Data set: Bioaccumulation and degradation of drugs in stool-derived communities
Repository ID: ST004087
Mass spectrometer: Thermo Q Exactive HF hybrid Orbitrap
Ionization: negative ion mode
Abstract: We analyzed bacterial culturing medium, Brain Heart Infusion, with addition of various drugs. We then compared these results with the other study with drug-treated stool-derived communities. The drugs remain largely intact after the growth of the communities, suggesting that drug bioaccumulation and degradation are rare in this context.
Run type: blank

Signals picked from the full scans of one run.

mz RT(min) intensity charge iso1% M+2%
287.9414 3.51 2.0e4 - - -
186.9335 3.51 1.9e4 - - -
78.9581 3.51 8.3e4 - - -
215.8683 3.51 7.3e4 - - -
90.9994 3.51 2.7e4 - - -
133.0135 3.51 2.5e4 - - -
202.9286 3.51 8.2e4 - - -
158.9385 3.51 3.1e4 - - -
190.9783 3.51 3.0e4 - - -
69.0057 3.51 2.7e4 - - -
364.8978 3.51 2.7e4 - - -
159.8932 3.51 2.4e4 - - -
92.9281 3.51 2.3e4 - - -
111.0079 3.52 6.1e4 - - -
256.9206 3.52 3.4e4 - - -
237.8710 3.52 2.3e4 - - -
376.8124 3.52 2.2e4 - - -
290.8539 3.52 5.5e4 - - -
172.8297 3.52 5.5e4 - - -
217.8653 3.52 5.0e4 - - -
191.0673 3.52 2.5e4 - - -
136.8938 3.52 2.4e4 - - -
113.0076 3.53 1.8e5 - - -
116.9517 3.53 4.0e4 - - -
125.8723 3.53 2.5e4 - - -
175.9241 3.53 2.5e4 - - -
190.8821 3.53 2.4e4 - - -
105.0185 3.53 2.2e4 - - -
109.0400 3.53 1.9e4 - - -
316.8534 3.53 2.4e4 - - -
178.8836 3.54 2.4e4 - - -
94.0290 3.54 2.4e4 - - -
259.9186 3.54 2.2e4 - - -
105.9351 3.54 2.2e4 - - -
416.8471 3.54 2.0e4 - - -
164.0347 3.54 2.3e4 - - -
118.9319 3.54 2.1e4 - - -
265.8511 3.54 8.0e4 - - -
218.8532 3.54 2.7e4 - - -
149.0238 3.54 2.6e4 - - -
178.9034 3.54 2.6e4 - - -
139.0142 3.54 2.2e4 - - -
188.9413 3.54 2.2e4 - - -
102.9326 3.54 2.2e4 - - -
303.0274 3.54 2.1e4 - - -
303.9136 3.54 2.1e4 - - -
241.9137 3.55 6.6e4 - - -
226.9091 3.55 3.3e4 - - -
207.8365 3.55 3.1e4 - - -
387.8436 3.55 2.3e4 - - -
200.0925 3.55 2.2e4 - - -
341.9082 3.55 2.0e4 - - -
296.8197 3.55 3.9e4 - - -
335.8355 3.55 2.5e4 - - -
186.9335 3.55 2.5e4 - - -
148.9384 3.55 2.2e4 - - -
92.0245 3.55 2.1e4 - - -
78.9580 3.56 6.8e4 - - -
205.8394 3.56 3.3e4 - - -
127.0393 3.56 2.5e4 - - -
135.8941 3.56 2.5e4 - - -
358.8417 3.56 2.4e4 - - -
219.8452 3.56 5.8e4 - - -
130.9358 3.56 3.3e4 - - -
406.8473 3.56 3.0e4 - - -
124.9542 3.56 2.9e4 - - -
85.9456 3.56 2.3e4 - - -
113.0077 3.57 1.9e5 - - -
191.9279 3.57 3.6e4 - - -
262.0018 3.57 2.7e4 - - -
171.0068 3.57 2.3e4 - - -
143.9149 3.57 2.3e4 - - -
311.1687 3.57 1.9e4 - - -
172.9101 3.57 2.8e4 - - -
292.9444 3.57 2.7e4 - - -
321.8723 3.57 2.4e4 - - -
115.0028 3.57 2.1e4 - - -
194.9239 3.58 7.8e4 - - -
321.0182 3.58 3.0e4 - - -
276.0176 3.58 2.9e4 - - -
152.9963 3.58 2.6e4 - - -
291.8963 3.58 2.5e4 - - -
273.8911 3.58 2.2e4 - - -
145.9303 3.58 1.9e4 - - -
112.9624 3.58 2.1e5 - - -
112.9902 3.58 7.6e4 - - -
91.0069 3.58 3.5e4 - - -
273.9425 3.58 2.9e4 - - -
101.9405 3.58 2.6e4 - - -
157.9306 3.58 2.5e4 - - -
376.8124 3.58 2.4e4 - - -
182.9880 3.58 2.4e4 - - -
307.9349 3.58 2.4e4 - - -
102.9315 3.58 2.1e4 - - -
114.9332 3.59 1.4e5 - - -
78.9580 3.59 7.3e4 - - -
192.8997 3.59 4.1e4 - - -
193.0170 3.59 2.6e4 - - -
171.9463 3.59 2.1e4 - - -
159.8933 3.59 2.1e4 - - -
316.8536 3.59 2.0e4 - - -
254.9266 3.59 2.0e4 - - -
190.9767 3.60 3.2e4 - - -
91.0193 3.61 7.7e4 - - -
112.9921 3.61 3.9e4 - - -
191.0696 3.61 2.5e4 - - -
367.9067 3.61 2.1e4 - - -
111.0080 3.61 7.9e4 - - -
598.5167 3.61 2.5e4 - - -
171.0068 3.61 2.1e4 - - -
103.9362 3.61 2.1e4 - - -
92.9282 3.61 2.2e4 - - -
173.0025 3.61 1.9e4 - - -
250.1449 3.62 2.4e4 - - -
124.0033 3.62 2.1e4 - - -
185.1180 3.62 2.1e4 - - -
118.9234 3.62 1.8e5 - - -
90.9993 3.62 2.7e4 - - -
85.9456 3.62 2.7e4 - - -
100.9524 3.62 2.3e4 - - -
213.8844 3.62 2.2e4 - - -
139.0022 3.62 2.1e4 - - -
100.9142 3.62 2.1e4 - - -
140.9853 3.62 7.5e4 - - -
175.9240 3.62 2.7e4 - - -
250.8843 3.62 2.0e4 - - -
113.0062 3.63 2.0e5 - - -
160.8921 3.63 2.6e4 - - -
244.9855 3.63 2.5e4 - - -
261.0049 3.63 2.3e4 - - -
257.0055 3.63 2.7e4 - - -
229.9008 3.63 2.4e4 - - -
363.0280 3.64 2.1e4 - - -
197.8944 3.64 2.6e4 - - -
213.9106 3.64 2.3e4 - - -
109.0399 3.64 2.2e4 - - -
236.8873 3.65 3.2e4 - - -
233.9359 3.65 2.0e4 - - -
112.9623 3.65 2.0e5 - - -
316.8536 3.65 2.5e4 - - -
186.9336 3.65 2.0e4 - - -
581.5267 3.65 3.3e4 - - -
215.9140 3.65 2.1e4 - - -
326.9035 3.66 1.7e5 - - -
140.9853 3.66 8.7e4 - - -
287.0325 3.66 2.2e4 - - -
90.9992 3.66 2.8e4 - - -
164.0348 3.67 2.4e4 - - -
156.9247 3.67 2.4e4 - - -
143.9149 3.67 2.1e4 - - -
303.0275 3.67 2.4e4 - - -
210.8838 3.67 1.9e4 - - -
113.0060 3.67 1.8e5 - - -
331.0222 3.67 2.3e4 - - -
94.0290 3.67 2.1e4 - - -
90.0269 3.68 2.7e4 - - -
119.9235 3.68 2.6e4 - - -
353.0245 3.68 2.2e4 - - -
242.9069 3.68 2.0e4 - - -
78.9581 3.69 7.0e4 - - -
148.9385 3.69 2.4e4 - - -
74.0238 3.69 2.3e4 - - -
193.0090 3.69 2.1e4 - - -
302.8983 3.69 2.1e4 - - -
339.2002 3.69 2.0e4 - - -
205.0291 3.69 2.0e4 - - -
86.9855 3.69 2.4e4 - - -
251.0149 3.69 2.0e4 - - -
384.8619 3.69 2.0e4 - - -
188.8617 3.70 2.2e4 - - -
610.5614 3.70 2.1e4 - - -
248.9605 3.70 2.0e5 - - -
61.9967 3.70 3.4e4 - - -
191.9281 3.70 3.2e4 - - -
398.7947 3.70 2.0e4 - - -
140.9853 3.70 1.1e5 - - -
163.9129 3.70 2.2e4 - - -
348.8595 3.70 2.0e4 - - -
190.9722 3.71 3.1e4 - - -
190.8813 3.71 2.3e4 - - -
143.8645 3.71 2.2e4 - - -
182.9880 3.71 2.2e4 - - -
153.8994 3.71 2.1e4 - - -
626.5481 3.72 2.7e4 - - -
156.9749 3.72 2.0e4 - - -
240.9108 3.72 2.3e5 - - -
254.9899 3.72 2.0e4 - - -
90.9992 3.72 2.6e4 - - -
250.8843 3.72 2.6e4 - - -
367.9067 3.72 2.5e4 - - -
162.8385 3.73 2.0e5 - - -
147.0112 3.73 8.2e4 - - -
277.1446 3.73 2.3e4 - - -
149.0024 3.73 2.0e4 - - -
146.0242 3.73 2.0e4 - - -
124.9543 3.73 2.6e4 - - -
269.0056 3.74 2.0e4 - - -
223.0197 3.74 3.9e4 - - -
307.0027 3.74 2.4e4 - - -
164.8886 3.74 2.1e4 - - -
